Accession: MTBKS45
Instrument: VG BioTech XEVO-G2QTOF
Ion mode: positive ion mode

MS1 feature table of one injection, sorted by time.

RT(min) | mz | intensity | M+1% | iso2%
5.14 | 141.959 | 4.0e2 | - | -
5.15 | 335.064 | 2.7e2 | - | -
5.15 | 171.149 | 5.6e2 | - | -
5.15 | 647.120 | 2.8e2 | - | -
5.16 | 647.129 | 3.9e2 | - | -
5.16 | 171.994 | 3.7e2 | - | -
5.17 | 355.118 | 4.6e2 | - | -
5.17 | 159.965 | 3.4e2 | - | -
5.17 | 113.965 | 3.0e2 | - | -
5.17 | 169.978 | 3.0e2 | - | -
5.17 | 141.958 | 4.1e2 | - | -
5.19 | 182.985 | 4.7e2 | - | -
5.19 | 154.988 | 3.2e2 | - | -
5.19 | 199.988 | 3.4e2 | - | -
5.20 | 184.987 | 3.2e2 | - | -
5.20 | 191.147 | 2.9e2 | - | -
5.20 | 159.968 | 3.0e2 | - | -
5.21 | 199.987 | 3.3e2 | - | -
5.21 | 154.991 | 3.6e2 | - | -
5.21 | 171.149 | 2.9e2 | - | -
5.22 | 111.521 | 3.1e2 | - | -
5.22 | 128.951 | 4.1e2 | - | -
5.22 | 191.143 | 3.6e2 | - | -
5.22 | 141.960 | 4.5e2 | - | -
5.23 | 199.986 | 4.1e2 | - | -
5.24 | 184.986 | 3.1e2 | - | -
5.24 | 113.964 | 2.9e2 | - | -
5.24 | 207.064 | 2.7e2 | - | -
5.25 | 154.990 | 2.6e2 | - | -
5.27 | 323.260 | 3.4e2 | - | -
5.27 | 336.108 | 5.7e2 | - | -
5.27 | 112.018 | 6.0e2 | - | -
5.28 | 169.979 | 3.6e2 | - | -
5.28 | 130.010 | 2.7e2 | - | -
5.28 | 543.209 | 6.0e2 | - | -
5.28 | 112.019 | 4.8e2 | - | -
5.28 | 171.995 | 3.5e2 | - | -
5.28 | 176.973 | 2.8e2 | - | -
5.28 | 207.066 | 2.6e2 | - | -
5.29 | 199.990 | 3.7e2 | - | -
5.29 | 171.150 | 2.7e2 | - | -
5.30 | 138.128 | 4.5e2 | - | -
5.30 | 171.146 | 2.6e2 | - | -
5.30 | 451.075 | 4.5e2 | - | -
5.30 | 503.326 | 2.9e2 | - | -
5.31 | 218.102 | 3.7e2 | - | -
5.31 | 159.967 | 2.7e2 | - | -
5.31 | 575.171 | 2.7e2 | - | -
5.31 | 237.116 | 3.8e2 | - | -
5.31 | 451.082 | 3.5e2 | 41 | -
5.31 | 158.005 | 3.5e2 | - | -
5.31 | 113.964 | 3.5e2 | - | -
5.32 | 202.127 | 5.2e2 | - | -
5.32 | 113.962 | 2.7e2 | - | -
5.32 | 182.986 | 4.4e2 | - | -
5.32 | 171.994 | 2.7e2 | - | -
5.33 | 171.149 | 2.9e2 | - | -
5.34 | 171.991 | 3.6e2 | - | -
5.34 | 182.983 | 2.7e2 | - | -
5.35 | 158.003 | 5.0e2 | - | -
5.35 | 141.957 | 3.7e2 | - | -
5.35 | 169.976 | 3.5e2 | - | -
5.35 | 543.207 | 2.7e2 | - | -
5.36 | 112.018 | 5.8e2 | - | -
5.36 | 171.995 | 3.3e2 | - | -
5.36 | 191.145 | 2.7e2 | - | -
5.37 | 184.988 | 2.8e2 | - | -
5.37 | 128.949 | 3.9e2 | - | -
5.38 | 182.986 | 4.1e2 | - | -
5.39 | 154.991 | 4.3e2 | - | -
5.40 | 503.317 | 4.8e2 | - | -
5.40 | 182.984 | 4.0e2 | - | -
5.41 | 323.259 | 3.3e2 | - | -
5.41 | 199.988 | 3.9e2 | - | -
5.41 | 544.216 | 3.1e2 | - | -
5.42 | 335.063 | 3.3e2 | - | -
5.43 | 141.961 | 2.6e2 | - | -
5.43 | 199.986 | 3.6e2 | - | -
5.43 | 184.986 | 3.5e2 | - | -
5.44 | 141.957 | 3.4e2 | - | -
5.44 | 111.521 | 2.6e2 | - | -
5.44 | 191.146 | 3.9e2 | - | -
5.44 | 128.951 | 3.8e2 | - | -
5.44 | 209.155 | 2.9e2 | - | -
5.44 | 159.965 | 2.6e2 | - | -
5.45 | 207.101 | 4.4e2 | - | -
5.45 | 141.962 | 3.3e2 | - | -
5.45 | 171.149 | 3.3e2 | - | -
5.46 | 163.115 | 4.1e2 | - | -
5.46 | 163.112 | 4.5e2 | - | -
5.46 | 207.103 | 3.7e2 | - | -
5.46 | 130.008 | 2.6e2 | - | -
5.47 | 596.113 | 3.6e2 | - | -
5.47 | 379.081 | 2.9e2 | - | -
5.47 | 189.092 | 3.3e2 | - | -
5.47 | 169.979 | 3.1e2 | - | -
5.47 | 141.959 | 3.7e2 | - | -
5.47 | 231.052 | 2.8e2 | - | -
5.47 | 581.163 | 4.7e2 | - | -
5.47 | 112.015 | 3.5e2 | - | -
5.47 | 507.175 | 2.7e2 | - | -
5.48 | 560.237 | 3.9e2 | - | -
5.48 | 596.123 | 5.3e2 | - | -
5.48 | 133.101 | 4.5e2 | - | -
5.48 | 597.125 | 3.9e2 | - | -
5.48 | 137.988 | 2.7e2 | - | -
5.48 | 421.184 | 5.5e2 | 36 | -
5.48 | 526.201 | 5.5e2 | - | -
5.49 | 192.148 | 4.0e2 | - | -
5.49 | 507.195 | 2.8e2 | - | -
5.50 | 158.003 | 4.5e2 | - | -
5.50 | 171.150 | 3.2e2 | - | -
5.50 | 169.980 | 3.1e2 | - | -
5.50 | 169.975 | 3.1e2 | - | -
5.53 | 159.966 | 3.2e2 | - | -
5.53 | 182.988 | 3.9e2 | - | -
5.53 | 323.260 | 2.9e2 | - | -
5.54 | 141.959 | 5.6e2 | - | -
5.54 | 171.993 | 3.6e2 | - | -
5.55 | 158.003 | 4.2e2 | - | -
5.55 | 113.964 | 2.8e2 | - | -
5.55 | 154.991 | 3.2e2 | - | -
5.55 | 199.988 | 3.6e2 | - | -
5.55 | 225.148 | 3.4e2 | - | -
5.56 | 200.995 | 2.9e2 | - | -
5.56 | 559.191 | 4.1e2 | - | -
5.57 | 171.150 | 3.4e2 | - | -
5.57 | 182.986 | 4.4e2 | - | -
5.57 | 130.009 | 3.4e2 | - | -
5.57 | 207.137 | 2.7e2 | - | -
5.58 | 156.967 | 2.7e2 | - | -
5.60 | 141.960 | 4.3e2 | - | -
5.60 | 154.993 | 3.1e2 | - | -
5.62 | 130.008 | 2.8e2 | - | -
5.63 | 158.003 | 3.6e2 | - | -
5.63 | 171.994 | 3.2e2 | - | -
5.63 | 182.986 | 4.9e2 | - | -
5.64 | 279.096 | 2.7e2 | - | -
5.64 | 141.959 | 4.3e2 | - | -
5.64 | 199.992 | 4.0e2 | - | -
5.64 | 156.968 | 3.2e2 | - | -
5.65 | 154.989 | 4.3e2 | - | -
5.66 | 199.988 | 4.5e2 | - | -
5.66 | 171.149 | 2.9e2 | - | -
5.66 | 156.969 | 3.2e2 | - | -
5.66 | 179.108 | 3.1e2 | - | -
5.67 | 191.143 | 2.9e2 | - | -
5.67 | 184.987 | 2.9e2 | - | -
5.67 | 130.006 | 2.6e2 | - | -
5.67 | 158.004 | 3.4e2 | - | -
5.67 | 179.107 | 2.8e2 | - | -
5.67 | 130.012 | 2.6e2 | - | -
5.68 | 113.964 | 3.5e2 | - | -
5.68 | 191.143 | 3.5e2 | - | -
5.69 | 601.274 | 2.6e2 | - | -
5.70 | 169.978 | 4.4e2 | - | -
5.70 | 647.267 | 2.7e2 | - | -
5.70 | 141.960 | 5.6e2 | - | -
5.70 | 184.986 | 4.2e2 | - | -
5.71 | 158.003 | 5.1e2 | - | -
5.71 | 663.271 | 4.5e2 | - | -
5.71 | 154.992 | 4.2e2 | - | -
5.71 | 128.951 | 4.9e2 | - | -
5.72 | 113.963 | 4.0e2 | - | -
5.72 | 159.969 | 2.7e2 | - | -
5.75 | 158.005 | 3.7e2 | - | -
5.75 | 199.989 | 4.5e2 | - | -
5.76 | 171.994 | 4.3e2 | - | -
5.76 | 128.951 | 4.5e2 | - | -
5.76 | 110.520 | 2.7e2 | - | -
5.77 | 137.988 | 3.0e2 | - | -
5.77 | 171.151 | 3.3e2 | - | -
5.79 | 184.987 | 3.3e2 | - | -
5.79 | 158.003 | 4.6e2 | - | -
5.80 | 156.969 | 3.2e2 | - | -
5.80 | 156.965 | 2.6e2 | - | -
5.81 | 141.964 | 3.3e2 | - | -
5.81 | 199.989 | 5.1e2 | - | -
5.81 | 171.150 | 3.6e2 | - | -
5.82 | 169.978 | 3.8e2 | - | -
5.82 | 137.988 | 3.2e2 | - | -
5.83 | 158.004 | 3.7e2 | - | -
5.83 | 154.990 | 4.2e2 | - | -
5.84 | 141.959 | 4.6e2 | - | -
5.84 | 158.002 | 2.8e2 | - | -
5.85 | 130.009 | 2.6e2 | - | -
5.86 | 158.004 | 3.9e2 | - | -
5.87 | 171.995 | 2.8e2 | - | -
5.87 | 199.993 | 4.2e2 | - | -
5.87 | 171.999 | 2.7e2 | - | -
5.87 | 184.988 | 2.9e2 | - | -
5.89 | 111.521 | 4.6e2 | - | -
5.89 | 113.963 | 3.3e2 | - | -
5.90 | 182.965 | 2.6e2 | - | -
5.90 | 184.984 | 3.4e2 | - | -
5.90 | 171.150 | 3.0e2 | - | -
5.90 | 130.009 | 3.5e2 | - | -
5.91 | 159.963 | 4.1e2 | - | -
5.91 | 158.003 | 4.3e2 | - | -
5.91 | 182.990 | 3.4e2 | - | -
5.91 | 199.989 | 4.4e2 | - | -
5.91 | 139.990 | 2.9e2 | - | -
5.92 | 128.951 | 4.8e2 | - | -
5.92 | 154.991 | 4.1e2 | - | -
5.92 | 171.153 | 2.7e2 | - | -
5.92 | 137.986 | 2.7e2 | - | -
5.92 | 137.990 | 3.9e2 | - | -
5.94 | 159.963 | 3.0e2 | - | -
5.94 | 182.991 | 3.3e2 | - | -
5.95 | 159.967 | 3.1e2 | - | -
5.95 | 182.986 | 5.6e2 | - | -
5.95 | 141.959 | 5.0e2 | - | -
5.96 | 171.993 | 4.2e2 | - | -
5.96 | 111.522 | 2.6e2 | - | -
5.97 | 137.986 | 2.8e2 | - | -
5.97 | 169.977 | 3.8e2 | - | -
5.98 | 182.965 | 2.7e2 | - | -
5.98 | 130.008 | 2.7e2 | - | -
5.99 | 156.963 | 3.0e2 | - | -
5.99 | 199.988 | 4.3e2 | - | -
6.00 | 113.964 | 4.0e2 | - | -
6.00 | 182.986 | 5.4e2 | - | -
6.01 | 154.994 | 3.4e2 | - | -
6.01 | 154.990 | 4.3e2 | - | -
6.01 | 111.520 | 2.8e2 | - | -
6.02 | 171.996 | 3.2e2 | - | -
6.03 | 184.985 | 3.3e2 | - | -
6.03 | 169.976 | 4.3e2 | - | -
6.05 | 128.951 | 3.8e2 | - | -
6.05 | 176.975 | 3.4e2 | - | -
6.06 | 171.148 | 2.8e2 | - | -
6.06 | 182.988 | 4.9e2 | - | -
6.06 | 171.993 | 3.9e2 | - | -
6.07 | 184.987 | 3.8e2 | - | -
6.07 | 154.991 | 4.9e2 | - | -
6.08 | 158.000 | 3.1e2 | - | -
6.09 | 111.520 | 3.2e2 | - | -
6.09 | 141.960 | 4.1e2 | - | -
6.09 | 219.175 | 2.7e2 | - | -
6.10 | 176.976 | 2.6e2 | - | -
6.11 | 159.967 | 2.9e2 | - | -
6.11 | 158.004 | 5.2e2 | - | -
6.11 | 171.992 | 3.1e2 | - | -
6.12 | 110.522 | 3.4e2 | - | -
6.13 | 159.964 | 3.2e2 | - | -
6.15 | 169.978 | 3.7e2 | - | -
6.15 | 176.971 | 2.7e2 | - | -
6.16 | 141.958 | 4.2e2 | - | -
6.16 | 156.967 | 3.2e2 | - | -
6.16 | 184.986 | 3.2e2 | - | -
6.16 | 199.988 | 4.9e2 | - | -
6.17 | 184.988 | 3.2e2 | - | -
6.18 | 171.993 | 4.0e2 | - | -
6.19 | 163.037 | 3.1e2 | - | -
6.19 | 182.986 | 6.0e2 | - | -
6.19 | 171.146 | 2.6e2 | - | -
6.19 | 169.976 | 2.7e2 | - | -
6.20 | 163.040 | 4.1e2 | - | -
6.20 | 111.522 | 2.9e2 | - | -
6.20 | 159.965 | 2.8e2 | - | -
6.21 | 141.962 | 4.6e2 | - | -
6.22 | 128.951 | 4.8e2 | - | -
6.22 | 141.958 | 4.1e2 | - | -
6.23 | 110.521 | 2.9e2 | - | -
6.23 | 159.963 | 2.7e2 | - | -
6.24 | 159.967 | 3.8e2 | - | -
6.24 | 154.992 | 3.1e2 | - | -
6.25 | 169.978 | 3.6e2 | - | -
6.26 | 154.993 | 3.9e2 | - | -
6.26 | 171.150 | 3.1e2 | - | -
6.27 | 158.005 | 5.5e2 | - | -
6.27 | 226.181 | 5.6e2 | - | -
6.27 | 110.523 | 2.8e2 | - | -
6.27 | 130.970 | 4.6e2 | - | -
6.27 | 111.522 | 3.3e2 | - | -
6.28 | 199.989 | 3.9e2 | - | -
6.28 | 184.985 | 4.1e2 | - | -
6.29 | 169.978 | 3.7e2 | - | -
6.29 | 156.967 | 4.3e2 | - | -
6.30 | 159.963 | 2.9e2 | - | -
6.30 | 154.990 | 4.4e2 | - | -
6.31 | 199.985 | 3.2e2 | - | -
6.31 | 158.003 | 3.7e2 | - | -
6.32 | 182.988 | 4.1e2 | - | -
6.32 | 137.989 | 3.3e2 | - | -
6.33 | 171.995 | 3.7e2 | - | -
6.33 | 182.985 | 5.4e2 | - | -
6.34 | 113.964 | 3.2e2 | - | -
6.35 | 111.520 | 2.7e2 | - | -
6.36 | 184.986 | 4.8e2 | - | -
6.37 | 182.990 | 4.4e2 | - | -
6.37 | 171.993 | 3.9e2 | - | -
6.37 | 159.969 | 3.0e2 | - | -
6.38 | 171.149 | 3.1e2 | - | -
6.39 | 158.002 | 3.9e2 | - | -
6.39 | 141.959 | 4.5e2 | - | -
6.39 | 171.990 | 2.9e2 | - | -
6.39 | 156.968 | 4.3e2 | - | -
6.39 | 159.963 | 3.3e2 | - | -
6.40 | 110.522 | 3.3e2 | - | -
6.42 | 182.985 | 5.2e2 | - | -
6.43 | 184.987 | 4.3e2 | - | -
6.44 | 199.987 | 4.7e2 | - | -
6.44 | 159.962 | 3.0e2 | - | -
6.44 | 113.965 | 2.8e2 | - | -
6.46 | 111.523 | 3.0e2 | - | -
6.47 | 158.003 | 3.8e2 | - | -
6.47 | 113.964 | 3.3e2 | - | -
6.48 | 184.986 | 4.2e2 | - | -
6.48 | 171.150 | 2.7e2 | - | -
6.48 | 128.951 | 4.2e2 | - | -
6.48 | 156.965 | 4.2e2 | - | -
6.48 | 286.960 | 2.7e2 | - | -
6.49 | 169.977 | 4.0e2 | - | -
6.50 | 130.008 | 3.4e2 | - | -
6.50 | 137.987 | 3.2e2 | - | -
6.51 | 182.983 | 3.3e2 | - | -
6.52 | 141.958 | 4.6e2 | - | -
6.52 | 184.986 | 3.9e2 | - | -
6.52 | 171.148 | 3.1e2 | - | -
6.53 | 111.521 | 3.3e2 | - | -
6.53 | 182.985 | 5.8e2 | 13 | -
6.53 | 110.519 | 3.0e2 | - | -
6.53 | 110.522 | 4.2e2 | - | -
6.55 | 130.009 | 2.8e2 | - | -
6.56 | 171.994 | 3.7e2 | 14 | -
6.56 | 184.986 | 4.5e2 | - | -
6.57 | 199.989 | 5.5e2 | - | -
6.57 | 159.964 | 3.6e2 | - | -
6.59 | 199.986 | 3.9e2 | - | -
6.59 | 182.986 | 6.0e2 | 11 | -
6.59 | 184.988 | 2.8e2 | - | -
6.60 | 156.965 | 3.4e2 | - | -
6.61 | 184.985 | 3.6e2 | - | -
6.61 | 130.007 | 3.0e2 | - | -
6.61 | 169.977 | 3.0e2 | - | -
6.62 | 111.985 | 3.3e2 | - | -
6.62 | 186.982 | 2.9e2 | - | -
6.62 | 130.970 | 5.1e2 | - | -
6.62 | 154.991 | 3.5e2 | - | -
6.63 | 110.521 | 3.7e2 | - | -
6.64 | 128.949 | 3.5e2 | - | -
6.64 | 182.982 | 2.8e2 | - | -
6.64 | 158.005 | 3.4e2 | - | -
6.65 | 184.985 | 5.0e2 | - | -
6.65 | 156.966 | 3.2e2 | - | -
6.65 | 111.522 | 2.8e2 | - | -
6.66 | 199.989 | 4.3e2 | - | -
6.67 | 184.990 | 3.5e2 | - | -
6.67 | 154.990 | 4.0e2 | - | -
6.68 | 159.964 | 3.0e2 | - | -
6.68 | 169.978 | 4.0e2 | - | -
6.68 | 184.984 | 3.3e2 | - | -
6.69 | 128.951 | 5.6e2 | - | -
6.70 | 111.522 | 2.9e2 | - | -
6.70 | 184.985 | 3.4e2 | - | -
6.71 | 130.007 | 4.5e2 | - | -
6.71 | 159.964 | 3.0e2 | - | -
6.72 | 169.976 | 3.9e2 | - | -
6.73 | 184.984 | 3.3e2 | - | -
6.73 | 156.966 | 2.7e2 | - | -
6.75 | 154.992 | 4.8e2 | - | -
6.75 | 171.149 | 2.6e2 | - | -
6.75 | 184.987 | 3.4e2 | - | -
6.75 | 199.989 | 5.8e2 | - | -
6.75 | 141.958 | 4.9e2 | - | -
6.76 | 182.985 | 6.2e2 | - | -
6.76 | 171.992 | 3.4e2 | - | -
6.76 | 158.003 | 3.4e2 | - | -
6.76 | 154.991 | 4.0e2 | - | -
6.76 | 169.977 | 3.5e2 | - | -
6.76 | 156.967 | 2.8e2 | - | -
6.77 | 184.983 | 3.3e2 | - | -
6.77 | 154.990 | 4.6e2 | - | -
6.77 | 159.964 | 3.3e2 | - | -
6.80 | 158.006 | 3.8e2 | - | -
6.80 | 199.991 | 5.0e2 | - | -
6.80 | 169.979 | 3.2e2 | - | -
6.81 | 159.966 | 3.6e2 | - | -
6.81 | 159.969 | 2.8e2 | - | -
6.81 | 111.521 | 3.7e2 | - | -
6.82 | 199.987 | 4.2e2 | - | -
6.82 | 171.990 | 2.7e2 | - | -
6.82 | 156.965 | 2.6e2 | - | -
6.84 | 184.986 | 4.1e2 | - | -
6.84 | 182.985 | 5.3e2 | - | -
6.85 | 141.960 | 5.0e2 | - | -
6.85 | 128.951 | 4.4e2 | - | -
6.85 | 158.003 | 4.4e2 | - | -
6.86 | 169.978 | 3.4e2 | - | -
6.86 | 156.967 | 3.0e2 | - | -
6.86 | 113.963 | 4.6e2 | - | -
6.86 | 137.988 | 3.8e2 | - | -
6.87 | 113.015 | 2.8e2 | - | -
6.87 | 199.987 | 4.0e2 | - | -
6.87 | 159.963 | 3.2e2 | - | -
6.88 | 317.055 | 2.9e2 | - | -
6.88 | 199.990 | 4.0e2 | - | -
6.88 | 482.225 | 2.7e2 | - | -
6.89 | 154.991 | 4.3e2 | - | -
